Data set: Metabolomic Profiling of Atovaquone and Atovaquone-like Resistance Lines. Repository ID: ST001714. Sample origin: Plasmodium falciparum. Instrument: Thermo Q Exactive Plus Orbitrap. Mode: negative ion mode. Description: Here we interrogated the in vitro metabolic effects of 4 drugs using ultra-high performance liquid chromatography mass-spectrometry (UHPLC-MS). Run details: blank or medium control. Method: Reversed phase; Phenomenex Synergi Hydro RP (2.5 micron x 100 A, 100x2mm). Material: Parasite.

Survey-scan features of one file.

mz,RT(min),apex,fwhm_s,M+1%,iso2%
940.156,19.22,5.4e4,5,-,-
325.250,19.23,4.0e5,6,19,-
483.380,19.23,2.1e5,4,30,-
307.203,19.23,1.3e5,7,-,-
336.195,19.23,1.3e5,6,-,-
499.376,19.23,1.2e5,6,-,-
322.203,19.23,1.2e5,31,-,-
301.205,19.23,1.1e5,5,-,-
355.297,19.23,1.0e5,21,-,-
333.219,19.23,8.8e4,6,-,-
406.243,19.23,8.2e4,7,-,-
630.365,19.23,8.1e4,3,-,-
389.291,19.23,6.6e4,36,-,-
570.449,19.23,5.9e4,3,-,-
288.218,19.23,5.7e4,10,-,-
268.156,19.23,5.7e4,9,-,-
328.177,19.23,5.3e4,7,-,-
322.185,19.24,2.6e5,5,-,-
321.189,19.24,1.3e5,5,-,-
498.392,19.24,5.3e4,5,-,-
480.344,19.25,2.5e5,9,26,-
379.260,19.25,1.7e5,8,-,-
298.164,19.25,1.5e5,6,-,-
637.454,19.25,1.1e5,4,43,-
632.465,19.25,9.7e4,5,-,-
482.396,19.25,9.4e4,3,-,-
512.480,19.25,5.7e4,10,-,-
424.344,19.25,5.4e4,7,-,-
716.534,19.26,3.4e5,6,40,-
634.481,19.26,3.4e5,5,35,-
740.511,19.26,1.8e5,5,43,-
781.465,19.26,1.2e5,5,48,-
633.497,19.26,8.7e4,4,-,-
649.492,19.26,8.3e4,6,-,-
306.208,19.26,8.1e4,20,-,-
445.329,19.26,5.9e4,5,-,-
294.219,19.26,5.5e4,6,-,-
593.527,19.27,2.5e5,7,36,-
721.549,19.27,1.7e5,6,45,-
592.543,19.27,1.3e5,5,-,-
627.533,19.27,1.0e5,7,-,-
688.491,19.27,6.9e4,5,-,-
647.537,19.27,6.8e4,5,-,-
651.507,19.27,6.4e4,7,-,-
666.470,19.28,1.8e5,6,34,-
543.474,19.28,1.7e5,5,30,-
431.273,19.28,1.1e5,6,-,-
608.537,19.28,8.4e4,5,-,-
616.395,19.28,6.8e4,5,-,-
665.486,19.28,6.7e4,6,-,-
463.249,19.28,6.1e4,5,-,-
734.569,19.28,5.6e4,3,-,-
606.412,19.28,5.5e4,11,-,-
607.506,19.28,5.4e4,6,-,-
683.497,19.28,5.4e4,4,-,-
733.513,19.28,5.3e4,5,-,-
357.276,19.29,4.0e5,7,18,-
467.186,19.29,4.0e5,7,21,-
449.264,19.29,3.6e5,7,24,-
415.318,19.29,3.0e5,17,-,-
320.224,19.29,2.7e5,7,21,-
609.522,19.29,2.6e5,7,39,-
675.603,19.29,2.5e5,5,46,-
386.328,19.29,2.2e5,6,-,-
422.295,19.29,2.1e5,6,-,-
723.565,19.29,1.9e5,6,41,-
663.470,19.29,1.7e5,7,42,-
694.575,19.29,1.7e5,4,44,-
665.523,19.29,1.6e5,5,32,-
648.460,19.29,1.4e5,6,33,-
576.402,19.29,1.4e5,6,42,-
719.534,19.29,1.3e5,7,41,-
594.413,19.29,1.3e5,7,36,-
430.256,19.29,1.3e5,6,-,-
555.475,19.29,1.3e5,6,37,-
553.459,19.29,1.2e5,7,-,-
471.292,19.29,1.1e5,6,-,-
485.432,19.29,9.3e4,7,-,-
429.278,19.29,9.2e4,5,-,-
707.496,19.29,8.8e4,6,-,-
681.518,19.29,7.2e4,6,-,-
610.553,19.29,7.0e4,7,-,-
418.354,19.29,7.0e4,6,-,-
403.237,19.29,6.8e4,7,-,-
736.559,19.29,6.7e4,5,-,-
749.544,19.29,6.4e4,7,-,-
626.548,19.29,6.3e4,8,-,-
565.456,19.29,6.3e4,3,-,-
664.455,19.29,6.0e4,10,-,-
629.169,19.29,5.9e4,4,-,-
693.480,19.29,5.8e4,6,-,-
392.316,19.29,5.8e4,6,-,-
667.502,19.30,3.9e5,6,36,-
652.492,19.30,2.9e5,6,39,-
716.557,19.30,2.7e5,4,50,-
730.502,19.30,2.1e5,5,28,-
362.235,19.30,1.8e5,6,25,-
663.507,19.30,1.4e5,5,39,-
611.538,19.30,1.4e5,5,45,-
527.479,19.30,1.2e5,5,-,-
625.517,19.30,9.9e4,7,-,-
622.553,19.30,9.7e4,5,-,-
362.284,19.30,8.6e4,6,-,-
646.480,19.30,6.9e4,5,-,-
575.441,19.30,5.9e4,6,-,-
624.569,19.30,5.6e4,2,-,-
652.455,19.30,5.5e4,7,-,-
680.595,19.31,1.0e5,6,44,-
680.486,19.31,7.7e4,6,-,-
721.512,19.31,5.3e4,6,-,-
662.585,19.32,3.0e5,5,39,-
260.187,19.32,2.4e5,7,-,-
338.234,19.32,1.8e5,12,-,-
331.216,19.32,8.5e4,6,-,-
411.251,19.32,6.1e4,40,-,-
622.516,19.32,5.9e4,8,-,-
597.522,19.32,5.9e4,4,-,-
703.539,19.33,4.0e5,5,41,-
672.460,19.33,9.9e4,5,40,-
691.501,19.33,9.2e4,7,-,-
554.490,19.33,8.9e4,5,-,-
583.506,19.33,7.5e4,5,-,-
624.460,19.33,6.0e4,13,-,-
453.370,19.34,2.2e5,10,-,-
263.213,19.34,1.9e5,6,21,-
304.192,19.34,1.6e5,6,-,-
717.518,19.34,1.4e5,6,51,-
333.201,19.34,1.1e5,6,-,-
289.194,19.34,8.7e4,5,-,-
393.349,19.34,8.3e4,7,-,-
309.180,19.34,6.5e4,5,-,-
394.308,19.34,6.4e4,6,-,-
510.391,19.34,5.8e4,12,-,-
301.250,19.35,1.2e5,7,-,-
372.250,19.35,1.0e5,17,-,-
562.423,19.35,9.0e4,12,-,-
362.217,19.35,8.9e4,8,-,-
398.266,19.35,6.6e4,9,-,-
265.181,19.35,6.1e4,7,-,-
355.224,19.37,2.6e5,10,24,-
537.402,19.37,1.2e5,5,27,-
522.355,19.37,7.7e4,10,-,-
332.244,19.37,6.8e4,8,-,-
373.244,19.37,6.2e4,14,-,-
617.488,19.37,6.1e4,4,-,-
332.204,19.37,5.9e4,5,-,-
553.423,19.37,5.4e4,10,-,-
566.418,19.38,2.3e5,5,26,-
469.329,19.38,2.0e5,8,34,-
604.470,19.38,1.9e5,5,39,-
385.179,19.38,1.7e5,6,-,-
413.266,19.38,1.2e5,13,-,-
608.428,19.38,1.2e5,6,29,-
636.460,19.38,1.1e5,10,40,-
595.506,19.38,1.1e5,6,33,-
341.161,19.38,1.0e5,5,-,-
467.222,19.38,8.4e4,9,-,-
535.412,19.38,8.3e4,6,-,-
525.391,19.38,8.0e4,6,-,-
610.445,19.38,7.6e4,9,-,-
550.386,19.38,6.3e4,9,-,-
617.465,19.38,6.2e4,6,-,-
454.373,19.38,6.1e4,9,-,-
350.195,19.39,3.0e5,6,19,-
537.391,19.39,2.2e5,5,30,-
280.179,19.39,2.0e5,6,-,-
609.460,19.39,1.6e5,6,32,-
441.170,19.39,1.4e5,7,-,-
529.138,19.39,1.1e5,5,-,-
564.402,19.39,8.6e4,8,-,-
716.334,19.39,5.6e4,3,-,-
373.220,19.40,2.7e5,6,15,33
372.214,19.40,1.8e5,7,-,-
568.433,19.40,1.5e5,12,33,-
495.344,19.40,1.1e5,8,33,-
644.465,19.40,9.8e4,5,46,-
393.968,19.40,9.5e4,6,-,-
610.481,19.40,7.6e4,8,-,-
624.496,19.40,7.6e4,8,-,-
552.438,19.40,7.0e4,14,-,-
559.374,19.40,6.4e4,5,-,-
603.439,19.40,6.1e4,5,-,-
638.476,19.40,6.0e4,14,-,-
269.223,19.40,5.8e4,8,-,-
396.239,19.40,5.6e4,45,-,-
385.308,19.41,2.3e5,7,22,-
569.418,19.41,1.4e5,6,32,-
551.407,19.41,1.4e5,8,31,-
497.360,19.41,8.8e4,14,-,-
539.407,19.41,8.0e4,9,-,-
440.264,19.41,5.9e4,7,-,-
518.397,19.41,5.5e4,5,-,-
385.227,19.42,1.1e5,8,-,-
618.449,19.42,9.9e4,6,-,-
747.565,19.42,8.5e4,6,-,-
667.538,19.42,6.9e4,4,-,-
788.944,19.42,5.5e4,5,-,-
347.234,19.42,1.1e5,15,-,-
590.418,19.42,7.2e4,6,-,-
387.251,19.42,5.7e4,13,-,-
